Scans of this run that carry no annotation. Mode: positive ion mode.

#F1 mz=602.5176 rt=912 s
MZ        Relative
===================
88.113    6469
212.118   3142
417.251   489
525.215   2334
537.262   1111
602.515   9999

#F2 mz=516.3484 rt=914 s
MZ        Relative
===================
73.027    51
88.112    56
89.058    66
121.063   110
125.103   179
133.084   301
165.086   90
165.097   77
177.118   80
205.101   57
209.125   58
211.128   58
233.188   153
277.215   484
282.977   67
359.201   684
371.162   154
371.260   77
401.222   241
438.208   126
456.080   86
456.212   171
471.325   1349
516.354   9999

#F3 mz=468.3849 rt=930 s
MZ        Relative
===================
88.112    322
133.088   540
283.174   2837
407.998   378
451.366   1061
468.389   9999

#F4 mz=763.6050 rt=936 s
MZ        Relative
===================
184.072   1434
185.075   218
727.478   432
763.601   9999

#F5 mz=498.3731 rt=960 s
MZ        Relative
===================
88.113    3335
263.058   443
272.884   903
288.922   697
344.939   3044
372.955   792
372.976   5937
377.187   1061
377.976   1063
385.001   804
385.019   804
403.037   1097
413.266   9999
435.136   285
436.209   856
437.954   572
438.049   1144
438.213   858
481.369   2248
498.375   7929

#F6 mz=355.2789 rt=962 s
MZ        Relative
===================
73.048    524
88.111    863
91.052    292
98.975    610
165.072   787
184.983   834
216.889   4060
229.044   3476
234.897   3755
234.915   3993
294.922   9999
294.951   2105
294.975   3157
295.199   2368

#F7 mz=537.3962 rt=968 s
MZ        Relative
===================
281.051   399
282.051   612
327.966   115
459.180   136
504.103   748
520.139   796
537.395   9999

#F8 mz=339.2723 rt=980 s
MZ        Relative
===================
98.977    3983
102.129   1976
154.933   1043
158.921   352
158.997   3522
159.032   1702
176.950   371
194.971   520
218.937   551
218.990   413
219.008   482
219.021   1378
219.054   1584
219.090   345
227.122   421
233.156   853
237.019   430
254.048   445
256.137   596
256.170   447
256.965   9999
260.935   451
278.897   466
278.959   1477
278.977   311
279.034   933
279.050   3267
279.096   778

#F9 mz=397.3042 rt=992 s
MZ        Relative
===================
59.062    886
88.111    827
89.118    256
102.129   274
128.953   539
155.033   337
173.041   178
216.953   399
232.957   1241
232.969   621
256.966   869
258.944   1308
276.929   677
276.949   4287
292.990   928
318.961   726
336.971   6596
337.002   249
337.024   1244
339.143   250
397.301   9999

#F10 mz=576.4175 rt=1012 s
MZ        Relative
===================
102.127   530
133.084   134
277.215   485
559.383   1378
576.410   9999

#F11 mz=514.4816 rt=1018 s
MZ        Relative
===================
88.113    9999
100.113   201
413.266   4700
514.482   6842

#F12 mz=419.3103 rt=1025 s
MZ        Relative
===================
57.072    514
71.092    1148
88.113    3196
89.118    1125
128.956   580
149.023   4572
227.055   513
232.970   1819
238.915   789
254.980   816
256.998   3001
275.165   1129
298.939   883
298.964   1177
314.964   3926
314.980   2266
340.941   6283
358.953   9999
359.053   645
419.312   6272

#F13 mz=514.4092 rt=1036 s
MZ        Relative
===================
88.112    2385
413.265   1367
514.411   9999

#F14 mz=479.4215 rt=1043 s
MZ        Relative
===================
88.113    9999
89.116    2861

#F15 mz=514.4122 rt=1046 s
MZ        Relative
===================
88.114    2191
116.145   186
133.087   199
308.957   456
371.156   1499
394.145   172
413.260   1318
413.275   527
415.221   352
429.116   179
429.252   1254
514.412   9999

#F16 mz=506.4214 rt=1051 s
MZ        Relative
===================
88.115    2165
102.129   518
116.144   6630
506.418   9999

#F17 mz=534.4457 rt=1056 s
MZ        Relative
===================
88.112    3213
369.012   692
439.124   8687
474.283   785
517.245   2458
517.404   4100
534.452   9999

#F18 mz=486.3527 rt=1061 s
MZ        Relative
===================
87.050    69
88.113    1730
217.967   109
425.980   1065
426.047   304
486.350   9999

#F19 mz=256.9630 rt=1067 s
MZ        Relative
===================
98.977    2029
173.126   158
196.951   842
256.963   9999

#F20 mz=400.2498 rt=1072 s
MZ        Relative
===================
73.033    536
74.100    206
88.114    4485
133.090   276
165.087   575
271.155   6636
278.850   1396
327.191   432
339.954   661
340.004   661
355.190   1126
381.959   1867
383.281   9999
400.253   5017

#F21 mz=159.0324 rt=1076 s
MZ        Relative
===================
54.988    2135
71.956    1367
98.977    9999
99.009    458
159.031   436

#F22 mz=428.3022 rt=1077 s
MZ        Relative
===================
88.110    1838
100.111   2169
102.129   2217
121.064   1034
205.111   898
271.148   3784
271.167   1290
299.158   1355
305.944   548
323.968   846
324.036   564
383.286   1227
411.270   635
428.298   9999

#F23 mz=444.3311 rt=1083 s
MZ        Relative
===================
89.061    519
121.061   757
133.086   952
147.084   501
165.084   1061
175.913   730
217.968   1286
219.908   612
233.190   2310
235.980   1479
277.997   688
314.930   732
315.183   6310
323.995   495
340.007   423
427.300   9999

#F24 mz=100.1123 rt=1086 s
MZ        Relative
===================
53.042    348
55.057    9999
83.087    7529
100.114   9442

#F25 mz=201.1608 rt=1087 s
MZ        Relative
===================
54.989    2032
82.999    1070
98.977    8764
99.981    391
100.954   3441
118.940   1281
139.995   463
141.060   1861
159.109   1482
159.969   5076
201.159   9999

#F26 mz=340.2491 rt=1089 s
MZ        Relative
===================
57.074    189
87.045    467
88.116    704
98.977    1825
103.041   254
158.909   1262
158.997   841
174.938   3859
211.097   7514
219.054   1975
239.137   387
256.959   3342
257.966   2812
279.939   1256
340.245   9999

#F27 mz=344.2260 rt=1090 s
MZ        Relative
===================
80.975    216
98.985    5322
152.065   237
174.993   4077
215.027   792
229.096   218
233.032   384
251.002   2944
251.022   228
251.044   456
283.966   707
283.981   445
327.009   7675
327.078   9999
327.202   954

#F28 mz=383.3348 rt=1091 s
MZ        Relative
===================
98.975    566
130.932   3393
158.959   1246
172.979   2147
174.920   931
180.978   1028
201.009   1550
201.968   745
202.965   1942
218.946   2859
218.978   776
219.019   953
234.978   1308
242.987   630
256.971   1033
257.002   912
260.955   1549
262.922   1529
278.964   726
278.985   801
279.020   901
280.973   627
322.904   942
322.956   807
322.991   8207
323.015   1103
339.000   1351
383.331   9999

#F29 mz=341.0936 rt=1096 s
MZ        Relative
===================
158.904   613
194.920   2378
236.973   375
280.973   1632
280.993   1224
322.898   1749
341.096   9999

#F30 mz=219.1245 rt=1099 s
MZ        Relative
===================
54.988    793
71.953    416
96.996    263
98.976    9999
158.996   1836
159.033   4084

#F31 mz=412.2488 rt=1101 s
MZ        Relative
===================
83.089    1196
88.120    616
100.113   9853
246.902   1032
262.976   3992
263.926   2134
274.950   3266
289.955   1118
307.918   3456
351.962   3696
412.245   9999

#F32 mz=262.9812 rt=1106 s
MZ        Relative
===================
82.998    521
101.009   731
104.991   799
104.997   213
143.021   933
143.055   4599
203.077   4592
203.113   9999
262.982   4382

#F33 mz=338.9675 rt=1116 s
MZ        Relative
===================
98.976    1407
157.055   284
159.002   1070
159.034   1855
180.979   761
214.948   498
219.018   1256
219.058   1340
219.091   1675
256.960   3808
256.972   907
278.991   189
279.069   1417
279.080   567
279.115   1040
320.986   406
338.971   9999

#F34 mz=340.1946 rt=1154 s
MZ        Relative
===================
73.031    434
98.977    2022
158.994   1281
211.096   6273
256.959   1629
257.969   9999
340.196   4452

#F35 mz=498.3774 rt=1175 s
MZ        Relative
===================
344.933   3879
372.973   9999
385.011   2495

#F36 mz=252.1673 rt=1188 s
MZ        Relative
===================
87.043    734
102.125   398
102.132   1590
126.062   1546
168.111   3061
207.122   566
210.119   1711
235.115   6031
235.176   5129
252.167   9999

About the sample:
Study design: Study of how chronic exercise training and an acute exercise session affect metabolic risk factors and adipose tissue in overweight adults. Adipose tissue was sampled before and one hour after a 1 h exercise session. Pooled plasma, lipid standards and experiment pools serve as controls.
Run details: run type: standard; method: QTOF positive mode; material: lipid standards
Title: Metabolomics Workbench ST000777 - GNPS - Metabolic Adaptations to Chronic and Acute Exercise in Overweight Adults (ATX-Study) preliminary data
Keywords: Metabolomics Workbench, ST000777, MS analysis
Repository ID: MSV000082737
